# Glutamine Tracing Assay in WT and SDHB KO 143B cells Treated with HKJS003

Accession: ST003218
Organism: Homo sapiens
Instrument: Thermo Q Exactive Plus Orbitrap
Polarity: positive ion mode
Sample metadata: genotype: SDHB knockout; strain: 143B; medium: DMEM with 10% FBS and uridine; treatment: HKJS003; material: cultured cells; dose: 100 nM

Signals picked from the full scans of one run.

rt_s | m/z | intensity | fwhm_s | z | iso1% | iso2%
9 | 104.107 | 7.2e5 | 7 | - | - | -
21 | 74.097 | 5.6e6 | 29 | - | - | -
22 | 88.076 | 2.8e6 | 9 | - | - | -
25 | 104.107 | 9.1e5 | 16 | 1 | 7 | -
29 | 88.076 | 2.9e6 | 15 | - | - | -
31 | 104.107 | 7.4e5 | 7 | - | - | -
40 | 104.107 | 5.3e5 | 10 | - | - | -
45 | 104.107 | 5.5e5 | 4 | - | - | -
54 | 104.107 | 6.2e5 | 12 | - | - | -
56 | 88.076 | 2.9e6 | 12 | - | - | -
60 | 131.163 | 2.0e6 | 73 | 1 | 4 | -
75 | 88.076 | 3.0e6 | 32 | - | - | -
76 | 157.170 | 2.2e6 | 61 | 1 | 10 | 1
78 | 74.097 | 5.1e6 | 32 | - | - | -
81 | 104.107 | 1.0e6 | 12 | - | - | -
83 | 114.067 | 4.4e5 | 22 | - | - | -
95 | 104.107 | 8.0e5 | 7 | - | - | -
97 | 88.076 | 3.0e6 | 16 | - | - | -
103 | 74.097 | 5.0e6 | 32 | - | - | -
113 | 339.290 | 8.9e5 | 9 | 1 | 25 | 4
113 | 104.107 | 7.4e5 | 9 | - | - | -
117 | 663.454 | 6.5e5 | 9 | 1 | 46 | 10
117 | 680.481 | 5.3e5 | 10 | 1 | 44 | 15
119 | 391.284 | 2.2e6 | 10 | 1 | 26 | -
119 | 149.024 | 8.4e5 | 13 | 1 | 11 | -
119 | 436.342 | 6.4e5 | 12 | 1 | 32 | -
119 | 724.528 | 4.7e5 | 10 | 1 | 46 | 16
120 | 832.585 | 1.9e6 | 12 | 1 | 50 | -
120 | 834.600 | 1.3e6 | 13 | 1 | 48 | -
120 | 792.589 | 1.2e6 | 14 | 1 | 55 | -
120 | 836.615 | 6.4e5 | 16 | 1 | 48 | -
120 | 818.605 | 4.5e5 | 14 | 1 | 52 | -
121 | 784.585 | 4.1e6 | 14 | 1 | 51 | -
121 | 808.585 | 3.5e6 | 13 | 1 | 50 | -
121 | 782.570 | 2.6e6 | 13 | 1 | 49 | -
121 | 768.588 | 2.4e6 | 14 | 1 | 45 | -
121 | 806.569 | 1.9e6 | 13 | 1 | 55 | -
121 | 810.600 | 1.9e6 | 16 | 1 | 51 | -
121 | 794.604 | 1.8e6 | 14 | 1 | 47 | -
121 | 730.539 | 1.6e6 | 13 | 1 | 42 | -
121 | 772.585 | 1.0e6 | 14 | 1 | 48 | -
121 | 796.620 | 8.8e5 | 17 | 1 | 45 | 22
121 | 780.554 | 8.8e5 | 12 | 1 | 49 | -
121 | 766.574 | 6.8e5 | 13 | 1 | 55 | -
121 | 184.074 | 5.9e5 | 20 | - | - | -
121 | 830.569 | 5.0e5 | 12 | 1 | 53 | -
121 | 774.599 | 4.3e5 | 19 | 1 | 41 | -
123 | 786.601 | 1.0e7 | 17 | 1 | 49 | 22
123 | 732.554 | 9.0e6 | 16 | 1 | 46 | 20
123 | 758.570 | 8.7e6 | 14 | 1 | 48 | -
123 | 393.286 | 2.1e6 | 10 | 1 | 21 | 3
123 | 704.523 | 1.4e6 | 12 | 1 | 41 | -
123 | 746.569 | 1.2e6 | 17 | 1 | 49 | 16
123 | 756.554 | 1.1e6 | 13 | 1 | 50 | -
123 | 376.259 | 1.0e6 | 10 | 1 | 24 | -
123 | 744.554 | 6.4e5 | 14 | 1 | 50 | -
123 | 736.567 | 6.0e5 | 16 | 1 | 39 | 70
123 | 716.559 | 5.4e5 | 16 | 1 | 49 | -
123 | 718.539 | 4.9e5 | 14 | 1 | 45 | -
123 | 87.400 | 4.6e5 | 17 | - | - | -
123 | 820.621 | 4.5e5 | 16 | 1 | 52 | -
123 | 81.395 | 4.3e5 | 13 | - | - | -
123 | 84.285 | 4.1e5 | 13 | - | - | -
124 | 760.585 | 1.3e7 | 19 | 1 | 45 | 19
124 | 718.575 | 3.1e6 | 17 | 1 | 46 | 17
124 | 744.591 | 2.1e6 | 17 | 1 | 45 | -
124 | 706.539 | 1.5e6 | 14 | 1 | 41 | 22
124 | 770.604 | 1.1e6 | 17 | 1 | 46 | -
124 | 536.166 | 9.7e5 | 20 | 1 | 46 | 31
124 | 610.185 | 8.9e5 | 27 | 1 | 62 | 43
124 | 764.597 | 7.5e5 | 19 | 1 | 44 | 60
124 | 84.509 | 6.0e5 | 17 | 1 | 8 | -
124 | 678.507 | 4.6e5 | 12 | 1 | 38 | 17
126 | 746.606 | 3.6e6 | 22 | 1 | 48 | 16
126 | 772.621 | 1.1e6 | 22 | 1 | 49 | -
126 | 692.559 | 5.9e5 | 16 | 1 | 45 | 13
127 | 431.095 | 9.7e5 | 10 | 1 | 31 | -
127 | 684.203 | 5.3e5 | 33 | 1 | 70 | 45
129 | 701.560 | 7.1e5 | 13 | 1 | 35 | -
129 | 675.544 | 4.5e5 | 13 | 1 | 37 | 15
129 | 774.635 | 4.4e5 | 27 | 1 | 48 | -
132 | 703.575 | 2.7e6 | 14 | 1 | 45 | 19
133 | 331.205 | 8.5e5 | 9 | 1 | 19 | -
134 | 524.372 | 1.1e6 | 10 | 1 | 29 | 10
136 | 160.043 | 2.2e7 | 9 | 1 | 7 | 5
136 | 335.106 | 2.2e7 | 9 | 1 | 17 | 4
136 | 380.164 | 1.4e7 | 9 | 1 | 19 | 4
136 | 176.071 | 1.2e7 | 7 | 1 | 10 | -
136 | 114.038 | 1.7e6 | 9 | 1 | 7 | 4
136 | 357.088 | 1.7e6 | 9 | 1 | 18 | -
136 | 522.356 | 1.4e6 | 10 | 1 | 29 | -
136 | 352.133 | 7.9e5 | 7 | 1 | 15 | -
136 | 373.062 | 4.5e5 | 7 | 1 | 18 | -
137 | 496.340 | 2.1e6 | 10 | 1 | 26 | 8
139 | 482.361 | 8.6e5 | 10 | 1 | 28 | 8
140 | 273.091 | 3.5e6 | 13 | 1 | 22 | 2
140 | 309.127 | 1.9e6 | 10 | 1 | 15 | -
142 | 300.290 | 1.1e6 | 13 | 1 | 20 | -
142 | 282.279 | 5.2e5 | 13 | 1 | 19 | -
143 | 88.076 | 2.7e6 | 19 | - | - | -
143 | 226.180 | 4.6e5 | 9 | 1 | 14 | -
145 | 343.296 | 1.4e6 | 7 | 1 | 20 | -
150 | 74.097 | 4.5e6 | 7 | - | - | -
152 | 104.107 | 8.1e5 | 10 | - | - | -
152 | 239.149 | 6.7e5 | 6 | - | - | -
152 | 86.097 | 6.5e5 | 15 | - | - | -
153 | 568.298 | 1.5e6 | 13 | 1 | 40 | 9
153 | 104.071 | 5.0e5 | 159 | - | - | -
153 | 195.123 | 4.5e5 | 19 | - | - | -
155 | 88.076 | 2.7e6 | 7 | - | - | -
155 | 171.113 | 1.7e6 | 54 | - | - | -
159 | 114.092 | 5.1e5 | 19 | 1 | 9 | -
161 | 88.076 | 3.0e6 | 15 | - | - | -
162 | 74.097 | 4.9e6 | 18 | - | - | -
165 | 160.076 | 1.1e7 | 13 | 1 | 11 | 1
169 | 246.076 | 6.7e5 | 28 | 1 | 14 | -
172 | 88.076 | 2.9e6 | 20 | - | - | -
183 | 74.097 | 4.9e6 | 7 | - | - | -
186 | 298.097 | 2.7e6 | 19 | 1 | 10 | 11
187 | 181.108 | 5.2e5 | 18 | 1 | 9 | -
188 | 174.055 | 9.3e5 | 22 | 1 | 12 | -
190 | 88.076 | 2.8e6 | 12 | - | - | -
191 | 279.091 | 7.7e5 | 19 | 1 | 14 | 4
197 | 79.022 | 1.8e6 | 16 | 1 | 3 | 5
199 | 123.056 | 1.5e7 | 12 | 1 | 7 | -
205 | 167.093 | 1.3e7 | 15 | 1 | 7 | -
206 | 74.097 | 4.4e6 | 6 | - | - | -
209 | 114.067 | 4.8e5 | 141 | 1 | 6 | -
210 | 456.126 | 1.3e6 | 47 | 1 | 25 | 8
210 | 263.096 | 7.1e5 | 19 | 1 | 16 | 5
215 | 178.123 | 1.3e7 | 69 | 1 | 12 | 1
218 | 88.076 | 2.9e6 | 29 | - | - | -
219 | 131.163 | 5.5e5 | 6 | - | - | -
224 | 121.040 | 4.6e5 | 16 | 1 | 8 | -
231 | 74.097 | 4.8e6 | 26 | - | - | -
231 | 271.075 | 2.1e6 | 20 | 1 | 11 | 5
231 | 113.108 | 4.7e5 | 6 | - | - | -
232 | 170.081 | 4.1e7 | 15 | 1 | 9 | 1
232 | 152.071 | 5.3e6 | 15 | 1 | 9 | -
232 | 134.060 | 1.0e6 | 12 | 1 | 8 | 3
234 | 124.040 | 9.8e5 | 19 | 1 | 8 | -
237 | 168.066 | 7.7e5 | 15 | 1 | 11 | 10
237 | 150.055 | 7.6e5 | 15 | 1 | 8 | -
244 | 150.113 | 6.8e5 | 22 | 1 | 7 | -
245 | 232.154 | 3.2e6 | 23 | 1 | 14 | 1
245 | 234.161 | 2.4e6 | 25 | 1 | 11 | -
245 | 236.168 | 8.2e5 | 22 | 1 | 8 | -
245 | 113.108 | 5.0e5 | 39 | - | - | -
248 | 104.107 | 6.3e5 | 22 | - | - | -
254 | 335.106 | 7.7e5 | 29 | 1 | 19 | -
257 | 268.104 | 5.0e5 | 18 | 1 | 10 | 11
262 | 222.116 | 3.9e6 | 19 | 1 | 10 | 5
262 | 244.098 | 6.0e5 | 17 | 1 | 10 | 4
270 | 184.097 | 6.2e5 | 25 | 1 | 11 | -
272 | 220.118 | 4.8e7 | 23 | 1 | 10 | 1
272 | 242.100 | 6.6e6 | 25 | 1 | 10 | 1
273 | 170.081 | 1.6e6 | 17 | 1 | 9 | -
273 | 202.108 | 1.5e6 | 23 | 1 | 9 | -
276 | 136.062 | 1.5e6 | 13 | 1 | 6 | 11
276 | 152.071 | 4.6e5 | 16 | 1 | 11 | -
277 | 353.117 | 1.1e6 | 29 | 1 | 17 | -
279 | 198.088 | 3.0e6 | 22 | 1 | 9 | -
279 | 104.107 | 9.2e5 | 6 | - | - | -
283 | 88.076 | 3.0e6 | 39 | - | - | -
285 | 227.125 | 9.3e5 | 9 | 1 | 6 | -
285 | 103.055 | 7.0e5 | 4 | - | - | -
285 | 118.065 | 6.0e5 | 6 | - | - | -
286 | 114.067 | 4.2e7 | 14 | 1 | 4 | -
286 | 171.113 | 1.6e6 | 114 | - | - | -
286 | 136.048 | 1.4e6 | 12 | 1 | 4 | -
286 | 144.081 | 8.5e5 | 6 | - | - | -
286 | 149.060 | 4.4e5 | 6 | - | - | -
289 | 218.139 | 1.5e6 | 19 | 1 | 13 | -
290 | 88.076 | 3.0e6 | 9 | - | - | -
290 | 115.070 | 1.2e6 | 7 | - | - | -
290 | 104.107 | 9.7e5 | 9 | - | - | -
290 | 131.049 | 7.1e5 | 6 | - | - | -
290 | 120.077 | 4.8e5 | 9 | - | - | -
292 | 86.061 | 5.9e5 | 20 | - | - | -
293 | 103.055 | 5.4e6 | 14 | 1 | 7 | -
293 | 118.066 | 2.5e6 | 11 | 1 | 8 | 8
293 | 149.060 | 1.2e6 | 13 | 1 | 11 | -
293 | 107.050 | 1.0e6 | 11 | 1 | 8 | -
293 | 214.091 | 4.4e5 | 20 | - | - | -
295 | 166.086 | 1.2e8 | 14 | 1 | 10 | -
295 | 120.081 | 8.5e7 | 14 | 1 | 0 | -
295 | 121.084 | 7.3e6 | 14 | 1 | 4 | -
295 | 234.077 | 3.8e6 | 17 | 1 | 8 | 4
295 | 144.081 | 2.8e6 | 11 | 1 | 11 | 10
295 | 190.086 | 9.9e5 | 14 | 1 | 14 | -
295 | 167.084 | 6.2e5 | 13 | - | - | -
295 | 91.055 | 5.0e5 | 10 | - | - | -
296 | 250.051 | 9.7e5 | 20 | 1 | 11 | 9
296 | 207.113 | 6.7e5 | 14 | - | - | -
296 | 90.092 | 4.7e5 | 17 | - | - | -
298 | 74.097 | 5.3e6 | 9 | - | - | -
298 | 171.113 | 2.3e6 | 120 | - | - | -
298 | 210.050 | 8.5e5 | 22 | 1 | 10 | -
299 | 113.108 | 5.5e5 | 27 | - | - | -
299 | 83.061 | 5.0e5 | 32 | - | - | -
303 | 74.097 | 5.5e6 | 20 | - | - | -
303 | 88.076 | 3.4e6 | 19 | - | - | -
303 | 141.066 | 6.3e5 | 14 | - | - | -
303 | 100.113 | 4.5e5 | 39 | - | - | -
306 | 139.098 | 1.2e6 | 14 | 1 | 8 | -
306 | 113.048 | 4.7e5 | 7 | - | - | -
309 | 113.108 | 5.4e5 | 17 | - | - | -
311 | 104.107 | 7.6e5 | 4 | 1 | 5 | -
311 | 74.061 | 4.4e5 | 24 | - | - | -
314 | 86.097 | 2.2e6 | 6 | - | - | -
314 | 112.051 | 1.6e6 | 10 | 1 | 5 | 4
314 | 113.048 | 8.1e5 | 7 | 1 | 5 | -
318 | 74.097 | 5.2e6 | 20 | - | - | -
318 | 104.071 | 8.1e5 | 121 | - | - | -
319 | 146.165 | 5.4e5 | 42 | - | - | -
321 | 228.098 | 4.8e5 | 17 | 1 | 15 | -
322 | 86.097 | 2.9e7 | 7 | - | - | -
322 | 87.094 | 3.2e6 | 6 | - | - | -
322 | 90.092 | 1.2e6 | 9 | - | - | -
322 | 209.092 | 8.6e5 | 13 | 1 | 13 | -
322 | 176.066 | 6.1e5 | 30 | 1 | 12 | -
324 | 104.071 | 9.0e5 | 33 | - | - | -
324 | 132.107 | 6.7e5 | 14 | - | - | -
324 | 221.092 | 6.5e5 | 16 | 1 | 14 | -
325 | 133.105 | 5.8e6 | 14 | 1 | 6 | 1
325 | 173.129 | 7.7e5 | 16 | 1 | 9 | -
325 | 132.097 | 7.3e5 | 13 | - | - | -
325 | 132.106 | 5.5e5 | 11 | - | - | -
325 | 83.061 | 4.3e5 | 10 | - | - | -
328 | 113.108 | 6.1e5 | 11 | - | - | -
329 | 86.097 | 2.4e7 | 10 | - | - | -
332 | 101.108 | 5.6e5 | 29 | 1 | 8 | -
334 | 123.056 | 4.4e5 | 35 | - | - | -
335 | 88.076 | 3.3e6 | 33 | - | - | -
335 | 168.090 | 3.1e6 | 16 | 1 | 2 | -
337 | 226.108 | 6.8e6 | 17 | 1 | 3 | 1
337 | 248.090 | 3.8e6 | 17 | 1 | 4 | 1
337 | 136.064 | 1.6e6 | 13 | - | - | -
337 | 89.055 | 8.4e5 | 17 | - | - | -
337 | 264.064 | 5.4e5 | 17 | - | - | -
337 | 190.074 | 5.1e5 | 17 | - | - | -
341 | 204.123 | 1.5e7 | 16 | 1 | 9 | 5
341 | 74.097 | 6.2e6 | 14 | - | - | -
341 | 133.032 | 2.6e6 | 4 | - | - | -
341 | 141.066 | 9.4e5 | 17 | - | - | -
341 | 131.163 | 6.3e5 | 82 | - | - | -
342 | 87.094 | 6.7e6 | 9 | 1 | 6 | -
342 | 104.053 | 1.6e6 | 6 | - | - | -
342 | 130.087 | 5.0e5 | 17 | - | - | -
342 | 83.061 | 4.3e5 | 20 | - | - | -
342 | 137.046 | 4.1e5 | 16 | - | - | -
344 | 132.102 | 8.7e7 | 16 | 1 | 7 | 1
344 | 86.097 | 4.8e7 | 6 | 1 | 5 | 1
344 | 133.099 | 1.1e7 | 16 | 1 | 7 | -
344 | 123.056 | 6.3e5 | 10 | 1 | 8 | -
347 | 146.060 | 4.4e5 | 7 | - | - | -
348 | 118.087 | 6.3e7 | 16 | 1 | 0 | -
348 | 133.106 | 3.9e6 | 6 | - | - | -
348 | 119.090 | 3.6e6 | 6 | 1 | 3 | -
348 | 87.100 | 2.3e6 | 6 | 1 | 4 | -
349 | 150.059 | 3.7e7 | 13 | 1 | 0 | 5
349 | 133.032 | 1.3e7 | 13 | 1 | 6 | 4
349 | 104.053 | 3.7e6 | 13 | 1 | 5 | 5
349 | 151.062 | 2.2e6 | 13 | 1 | 3 | 5
349 | 113.108 | 8.3e5 | 22 | - | - | -
349 | 151.055 | 6.2e5 | 13 | - | - | -
349 | 102.055 | 6.2e5 | 10 | - | - | -
351 | 119.090 | 3.4e6 | 10 | 1 | 3 | -
352 | 188.071 | 1.2e7 | 14 | 1 | 12 | -
352 | 205.097 | 1.1e7 | 14 | 1 | 13 | 1
352 | 194.022 | 5.8e5 | 16 | - | - | -
352 | 249.061 | 5.7e5 | 16 | 1 | 12 | -
352 | 146.060 | 5.4e5 | 10 | 1 | 13 | -
352 | 72.081 | 4.9e5 | 22 | - | - | -
352 | 227.079 | 4.4e5 | 13 | 1 | 10 | -
354 | 88.076 | 3.5e6 | 23 | - | - | -
354 | 196.098 | 1.1e6 | 16 | 1 | 4 | 20
354 | 139.050 | 8.6e5 | 6 | - | - | -
354 | 146.165 | 8.4e5 | 29 | - | - | -
354 | 218.080 | 7.2e5 | 13 | - | - | -
355 | 250.051 | 6.2e5 | 36 | 1 | 9 | 11
358 | 154.990 | 3.1e6 | 6 | - | - | -
358 | 166.087 | 1.8e6 | 6 | 1 | 11 | -
358 | 220.118 | 1.2e6 | 9 | - | - | -
358 | 170.081 | 4.4e5 | 6 | - | - | -
363 | 139.050 | 3.0e6 | 13 | 1 | 7 | -
367 | 74.097 | 9.1e6 | 10 | - | - | -
368 | 266.075 | 4.8e5 | 15 | 1 | 11 | -
370 | 112.051 | 9.3e5 | 15 | 1 | 4 | -
370 | 83.061 | 5.3e5 | 44 | - | - | -
370 | 244.093 | 4.1e5 | 15 | 1 | 11 | -
371 | 111.092 | 6.4e5 | 36 | - | - | -
371 | 104.107 | 6.3e5 | 9 | 1 | 6 | -
371 | 282.120 | 5.1e5 | 15 | 1 | 14 | -
377 | 128.954 | 8.2e5 | 25 | - | - | -
377 | 111.092 | 6.5e5 | 10 | - | - | -
379 | 123.041 | 5.5e5 | 78 | - | - | -
383 | 72.081 | 3.8e6 | 6 | - | - | -
383 | 119.084 | 4.3e5 | 9 | - | - | -
384 | 104.071 | 1.4e6 | 26 | 1 | 5 | -
386 | 139.123 | 1.8e6 | 32 | - | - | -
386 | 130.086 | 6.1e5 | 7 | - | - | -
390 | 72.081 | 2.0e7 | 10 | 1 | 5 | -
392 | 118.087 | 5.6e7 | 14 | 1 | 6 | -
392 | 119.084 | 2.4e6 | 9 | - | - | -
392 | 146.165 | 1.2e6 | 28 | - | - | -
392 | 162.050 | 1.1e6 | 14 | - | - | -
392 | 73.078 | 1.0e6 | 13 | - | - | -
392 | 130.086 | 9.3e5 | 10 | 1 | 6 | -
392 | 111.092 | 6.6e5 | 10 | - | - | -
392 | 129.102 | 5.8e5 | 16 | 1 | 10 | -
392 | 159.113 | 4.5e5 | 16 | 1 | 12 | -
393 | 86.097 | 8.9e5 | 29 | - | - | -
395 | 72.081 | 1.9e7 | 9 | - | - | -
395 | 139.123 | 2.0e6 | 9 | - | - | -
396 | 119.084 | 2.2e6 | 9 | - | - | -
397 | 90.092 | 5.7e5 | 23 | - | - | -
397 | 306.081 | 4.4e5 | 14 | 1 | 11 | -
400 | 165.055 | 1.1e6 | 6 | - | - | -
402 | 70.066 | 2.0e6 | 7 | - | - | -
402 | 119.081 | 9.5e5 | 6 | - | - | -
402 | 75.100 | 5.2e5 | 27 | - | - | -
402 | 147.044 | 4.2e5 | 6 | - | - | -
403 | 74.079 | 1.9e6 | 7 | - | - | -
403 | 132.102 | 1.6e6 | 35 | - | - | -
403 | 100.113 | 6.8e5 | 88 | - | - | -
405 | 120.078 | 1.1e6 | 7 | - | - | -
405 | 96.081 | 4.6e5 | 35 | - | - | -
406 | 88.076 | 3.7e6 | 64 | - | - | -
406 | 75.076 | 1.8e6 | 9 | - | - | -
408 | 165.055 | 6.6e6 | 7 | 1 | 10 | -
408 | 75.076 | 1.9e6 | 16 | - | - | -
409 | 116.071 | 7.9e7 | 13 | 1 | 0 | 1
409 | 121.088 | 3.2e7 | 13 | 1 | 0 | 1
409 | 122.085 | 2.3e7 | 10 | - | - | -
409 | 117.068 | 4.9e6 | 13 | 1 | 8 | 1
409 | 117.074 | 4.7e6 | 13 | 1 | 14 | 5
409 | 70.066 | 3.8e6 | 13 | 1 | 9 | 5
409 | 74.079 | 2.4e6 | 11 | - | - | -
409 | 119.081 | 1.8e6 | 11 | - | - | -
409 | 120.084 | 1.5e6 | 13 | - | - | -
409 | 120.078 | 1.3e6 | 7 | - | - | -
409 | 119.050 | 1.3e6 | 6 | 1 | 13 | -
409 | 157.097 | 4.3e5 | 16 | - | - | -
410 | 74.097 | 1.2e7 | 9 | - | - | -
410 | 91.055 | 9.7e5 | 11 | 1 | 9 | -
410 | 157.134 | 4.8e5 | 38 | - | - | -
410 | 83.061 | 4.6e5 | 13 | - | - | -
412 | 182.081 | 3.0e7 | 16 | 1 | 10 | 1
412 | 136.076 | 7.8e6 | 14 | 1 | 8 | -
412 | 165.055 | 7.2e6 | 9 | 1 | 9 | -
412 | 170.093 | 5.1e6 | 17 | 1 | 7 | -
412 | 123.044 | 2.9e6 | 14 | 1 | 8 | -
412 | 234.077 | 2.7e6 | 36 | 1 | 7 | 5
412 | 147.044 | 1.5e6 | 14 | 1 | 9 | -
412 | 158.093 | 4.8e5 | 13 | - | - | -
412 | 95.050 | 4.4e5 | 16 | - | - | -
413 | 74.097 | 1.2e7 | 14 | - | - | -
413 | 158.154 | 1.9e6 | 375 | - | - | -
413 | 119.049 | 1.5e6 | 10 | 1 | 11 | -
413 | 250.051 | 1.1e6 | 23 | - | - | -
415 | 226.045 | 2.1e6 | 20 | - | - | -
415 | 74.079 | 1.6e6 | 6 | - | - | -
418 | 86.097 | 7.3e5 | 14 | - | - | -
419 | 74.097 | 1.3e7 | 7 | 1 | 4 | -
419 | 146.165 | 1.4e6 | 40 | 1 | 9 | -
419 | 100.113 | 6.9e5 | 51 | - | - | -
422 | 139.123 | 2.6e6 | 27 | - | - | -
422 | 128.071 | 1.4e6 | 15 | 1 | 6 | -
423 | 123.041 | 7.0e5 | 16 | 1 | 12 | 16
425 | 75.100 | 5.4e5 | 9 | - | - | -
425 | 96.081 | 4.7e5 | 10 | - | - | -
428 | 128.954 | 8.6e5 | 13 | - | - | -
429 | 74.097 | 1.2e7 | 6 | - | - | -
431 | 111.092 | 8.0e5 | 12 | - | - | -
434 | 162.113 | 2.5e7 | 13 | 1 | 8 | 1
434 | 74.097 | 1.4e7 | 9 | 1 | 5 | -
434 | 139.123 | 2.7e6 | 26 | - | - | -
434 | 210.197 | 1.3e6 | 161 | - | - | -
434 | 160.133 | 6.9e5 | 13 | 1 | 11 | -
435 | 88.076 | 3.4e6 | 14 | - | - | -
435 | 146.118 | 3.4e6 | 13 | 1 | 8 | -
435 | 86.097 | 5.5e5 | 6 | - | - | -
435 | 96.081 | 5.2e5 | 10 | - | - | -
435 | 173.092 | 4.9e5 | 13 | 1 | 11 | -
436 | 144.102 | 4.7e5 | 14 | 1 | 8 | -
436 | 203.053 | 4.5e5 | 16 | 1 | 8 | -
438 | 175.108 | 1.2e6 | 13 | 1 | 10 | -
439 | 188.035 | 8.3e5 | 10 | 1 | 6 | 7
439 | 75.100 | 6.0e5 | 16 | - | - | -
441 | 166.053 | 4.5e6 | 13 | 1 | 6 | 5
441 | 149.027 | 5.0e5 | 12 | - | - | -
444 | 104.071 | 7.6e5 | 19 | - | - | -
444 | 269.040 | 5.3e5 | 10 | - | - | -
444 | 96.081 | 4.8e5 | 7 | - | - | -
447 | 74.097 | 1.3e7 | 4 | - | - | -
447 | 247.058 | 2.1e6 | 10 | 1 | 7 | 2
447 | 132.102 | 1.1e6 | 25 | - | - | -
447 | 168.077 | 8.1e5 | 10 | 1 | 7 | -
448 | 111.092 | 7.9e5 | 17 | - | - | -
